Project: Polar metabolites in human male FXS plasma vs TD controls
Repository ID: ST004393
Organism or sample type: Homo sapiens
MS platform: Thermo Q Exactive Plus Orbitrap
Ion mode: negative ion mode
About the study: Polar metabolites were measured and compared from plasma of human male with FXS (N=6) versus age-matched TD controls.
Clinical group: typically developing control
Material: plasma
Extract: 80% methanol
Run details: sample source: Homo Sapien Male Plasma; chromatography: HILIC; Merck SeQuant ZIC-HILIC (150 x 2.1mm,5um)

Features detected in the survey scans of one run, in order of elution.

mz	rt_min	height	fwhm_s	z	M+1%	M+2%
108.032	3.82	1.1e5	23	-	-	-
104.024	3.82	1.0e5	10	-	-	-
172.070	3.82	1.0e5	23	-	-	-
140.045	3.82	9.7e4	26	-	-	-
172.051	3.82	9.5e4	40	-	-	-
92.032	3.82	8.9e4	10	-	-	-
158.054	3.82	8.8e4	13	-	-	-
218.104	3.82	8.5e4	33	-	-	-
137.046	3.82	8.4e4	6	-	-	-
123.030	3.82	7.9e4	6	-	-	-
180.077	3.82	7.2e4	26	-	-	-
115.029	3.82	6.9e4	13	-	-	-
190.061	3.82	6.7e4	9	-	-	-
97.003	3.85	1.3e5	10	-	-	-
132.044	3.85	8.0e4	12	-	-	-
100.998	3.85	7.9e4	10	-	-	-
227.068	3.85	7.5e4	24	-	-	-
135.038	3.85	7.0e4	10	-	-	-
149.071	3.85	6.7e4	35	-	-	-
154.983	3.87	6.9e4	10	-	-	-
155.070	3.90	1.0e5	14	-	-	-
378.032	3.90	7.6e4	17	1	14	-
129.038	3.90	6.8e4	14	-	-	-
142.065	3.92	7.9e4	13	-	-	-
136.990	3.94	2.7e5	16	-	-	-
179.034	3.94	2.7e5	19	-	-	-
257.078	3.94	8.2e4	30	-	-	-
72.008	3.94	6.6e4	13	-	-	-
165.041	3.97	3.0e5	26	-	-	-
138.019	3.97	1.4e5	244	-	-	-
143.070	3.97	9.0e4	29	-	-	-
150.041	3.97	6.6e4	27	-	-	-
167.045	3.99	2.2e5	32	-	-	-
107.049	3.99	1.1e5	19	-	-	-
187.073	3.99	8.3e4	6	-	-	-
168.049	3.99	8.3e4	89	-	-	-
165.066	3.99	8.1e4	116	-	-	-
139.003	3.99	7.4e4	26	-	-	-
164.034	4.02	9.8e4	46	-	-	-
186.041	4.04	9.6e4	27	-	-	-
